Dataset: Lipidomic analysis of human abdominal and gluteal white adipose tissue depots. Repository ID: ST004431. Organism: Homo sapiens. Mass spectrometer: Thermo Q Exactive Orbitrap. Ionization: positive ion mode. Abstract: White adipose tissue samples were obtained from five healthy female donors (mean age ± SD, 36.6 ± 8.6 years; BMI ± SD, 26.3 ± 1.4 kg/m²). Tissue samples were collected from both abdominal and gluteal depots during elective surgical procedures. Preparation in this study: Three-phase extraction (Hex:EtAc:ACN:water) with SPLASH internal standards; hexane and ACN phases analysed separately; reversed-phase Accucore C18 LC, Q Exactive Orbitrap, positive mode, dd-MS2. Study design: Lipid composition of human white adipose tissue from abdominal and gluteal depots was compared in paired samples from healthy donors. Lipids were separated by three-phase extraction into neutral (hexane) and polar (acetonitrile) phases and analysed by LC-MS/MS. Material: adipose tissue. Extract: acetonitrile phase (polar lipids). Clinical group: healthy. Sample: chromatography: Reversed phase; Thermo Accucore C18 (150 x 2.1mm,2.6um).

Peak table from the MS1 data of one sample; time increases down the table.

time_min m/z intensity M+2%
26.94 701.256 6.9e4 -
26.94 286.908 6.2e4 -
26.94 415.106 5.6e4 -
26.98 422.327 1.5e5 -
26.98 464.375 6.4e4 -
26.98 566.571 6.4e4 -
27.03 417.818 6.4e4 -
27.07 872.773 7.4e4 -
27.07 908.791 7.2e4 -
27.07 846.486 7.1e4 -
27.12 314.147 2.7e5 -
27.12 627.238 6.1e4 -
27.12 261.222 5.6e4 -
27.12 402.358 5.5e4 -
27.12 675.416 5.4e4 -
27.12 303.290 4.9e4 -
27.16 549.509 2.9e5 -
27.16 266.850 6.3e4 -
27.16 303.159 5.7e4 -
27.21 383.316 8.2e4 -
27.21 485.806 5.9e4 -
27.21 522.386 5.9e4 -
27.25 332.840 8.1e4 -
27.25 371.885 7.9e4 -
27.25 518.370 7.2e4 -
27.25 261.149 5.8e4 -
27.29 267.172 1.7e5 -
27.29 459.303 1.1e5 -
27.29 264.853 7.0e4 -
27.29 550.512 6.6e4 -
27.34 286.959 3.0e5 -
27.34 475.416 7.7e4 -
27.34 252.204 7.0e4 -
27.34 257.137 6.8e4 -
27.34 832.242 6.8e4 -
27.38 326.342 6.5e4 -
27.38 659.514 6.4e4 -
27.38 361.856 5.7e4 -
27.43 277.129 1.7e5 -
27.43 648.464 9.5e4 -
27.43 680.584 7.6e4 -
27.43 541.451 7.1e4 -
27.43 353.231 5.3e4 -
27.47 881.760 3.0e5 -
27.47 855.742 2.8e5 -
27.47 853.728 2.1e5 -
27.47 400.828 1.8e5 -
27.47 908.790 1.4e5 -
27.47 827.710 1.3e5 -
27.47 829.727 1.3e5 -
27.47 876.737 1.1e5 -
27.47 894.810 1.1e5 -
27.47 903.821 1.1e5 -
27.47 301.901 1.0e5 -
27.47 371.102 9.3e4 -
27.47 821.745 8.7e4 -
27.47 642.533 8.7e4 -
27.47 638.310 7.5e4 -
27.47 740.641 7.5e4 -
27.47 837.738 7.4e4 -
27.47 585.478 7.1e4 -
27.47 900.803 7.1e4 -
27.47 810.753 7.0e4 -
27.47 578.523 6.5e4 -
27.47 310.239 6.2e4 -
27.47 329.160 5.6e4 -
27.52 411.173 1.5e5 -
27.52 313.098 1.3e5 -
27.52 500.396 8.0e4 -
27.52 537.168 6.7e4 -
27.52 444.333 5.5e4 -
27.56 269.248 1.2e5 -
27.56 282.280 8.4e4 -
27.56 291.872 8.2e4 -
27.56 687.203 6.5e4 -
27.56 305.173 6.3e4 -
27.56 352.984 5.1e4 -
27.60 490.376 7.1e4 -
27.60 453.358 5.4e4 -
27.65 429.844 1.1e5 -
27.65 304.249 7.2e4 -
27.69 419.815 7.0e4 -
27.74 388.343 1.2e5 -
27.74 647.385 1.2e5 -
27.74 334.837 7.8e4 -
27.74 283.840 6.1e4 -
27.78 414.851 7.2e4 -
27.78 392.796 6.9e4 -
27.78 578.523 5.5e4 -
27.83 558.437 6.4e4 -
27.83 575.848 5.7e4 -
27.87 419.248 2.6e5 -
27.87 420.320 1.9e5 -
27.87 486.380 7.0e4 -
27.87 514.410 6.5e4 -
27.87 256.821 6.3e4 -
27.87 341.269 6.3e4 -
27.87 652.553 5.7e4 -
27.87 353.231 5.4e4 -
27.91 273.185 2.5e5 -
27.91 256.264 1.6e5 -
27.91 281.212 8.0e4 -
27.91 328.257 6.4e4 -
27.91 266.850 5.9e4 -
27.91 487.803 5.6e4 -
27.96 637.306 1.9e5 -
27.96 402.358 5.9e4 -
28.00 311.127 7.1e4 -
28.00 369.264 6.3e4 -
28.00 324.217 6.1e4 -
28.00 417.818 6.0e4 -
28.00 270.316 5.6e4 -
28.00 310.239 5.5e4 -
28.00 701.795 5.3e4 -
28.05 433.332 1.5e5 -
28.05 556.944 5.9e4 -
28.09 419.316 6.0e5 -
28.09 252.998 2.1e5 -
28.09 453.326 1.9e5 -
28.09 495.835 1.3e5 -
28.09 513.420 1.1e5 -
28.09 688.523 6.8e4 -
28.09 675.416 6.5e4 -
28.14 328.082 2.8e5 -
28.18 376.270 1.4e5 -
28.18 252.051 1.1e5 -
28.18 263.082 9.7e4 -
28.18 341.094 7.7e4 -
28.18 362.291 6.0e4 -
28.18 528.772 6.0e4 -
28.18 900.804 5.9e4 -
28.18 439.151 5.8e4 -
28.22 361.856 6.6e4 -
28.27 341.306 2.3e5 -
28.27 619.353 8.6e4 -
28.27 821.745 6.4e4 -
28.27 460.784 5.8e4 -
28.31 427.847 1.5e5 -
28.31 272.223 7.3e4 -
28.31 461.366 6.3e4 -
28.36 352.247 6.9e4 -
28.36 601.471 6.2e4 -
28.36 261.222 5.8e4 -
28.36 903.820 5.7e4 -
28.40 372.320 2.3e5 -
28.40 363.253 1.5e5 -
28.40 287.222 1.2e5 -
28.40 478.179 8.4e4 -
28.40 299.148 6.8e4 -
28.40 832.242 6.8e4 -
28.40 336.239 6.0e4 -
28.40 264.853 5.9e4 -
28.45 402.825 1.7e5 -
28.45 257.100 1.0e5 -
28.45 285.299 9.4e4 -
28.45 426.219 7.3e4 -
28.45 518.370 7.2e4 -
28.45 593.599 6.8e4 -
28.45 575.849 6.3e4 -
28.45 326.342 6.2e4 -
28.45 566.571 5.8e4 -
28.45 325.293 5.5e4 -
28.45 305.247 5.2e4 -
28.49 468.816 1.5e5 -
28.49 269.137 6.4e4 -
28.49 310.239 5.7e4 -
28.53 618.350 2.4e5 -
28.53 267.232 7.4e4 -
28.58 464.359 7.9e4 -
28.58 837.738 7.2e4 -
28.58 876.738 6.1e4 -
28.58 894.811 5.9e4 -
28.58 684.578 5.6e4 -
28.62 342.869 2.7e5 -
28.62 684.613 6.9e4 -
28.67 315.254 1.1e5 -
28.67 358.201 6.4e4 -
28.71 377.327 1.1e5 -
28.71 279.196 5.0e4 -
28.76 536.167 1.8e5 -
28.76 253.180 1.5e5 -
28.76 558.437 6.8e4 -
28.76 557.864 6.8e4 -
28.76 304.249 5.4e4 -
28.80 536.804 1.4e5 -
28.80 470.813 1.4e5 -
28.80 359.859 1.0e5 -
28.80 255.196 7.9e4 -
28.80 276.879 7.1e4 -
28.84 646.381 3.3e5 -
28.84 633.807 7.3e4 -
28.84 432.282 6.5e4 -
28.84 266.850 5.5e4 -
28.89 356.389 6.0e4 -
28.93 367.247 6.5e4 -
28.93 310.238 6.3e4 -
28.98 832.242 6.8e4 -
28.98 640.463 6.2e4 -
29.02 563.823 1.3e5 -
29.02 378.901 7.2e4 -
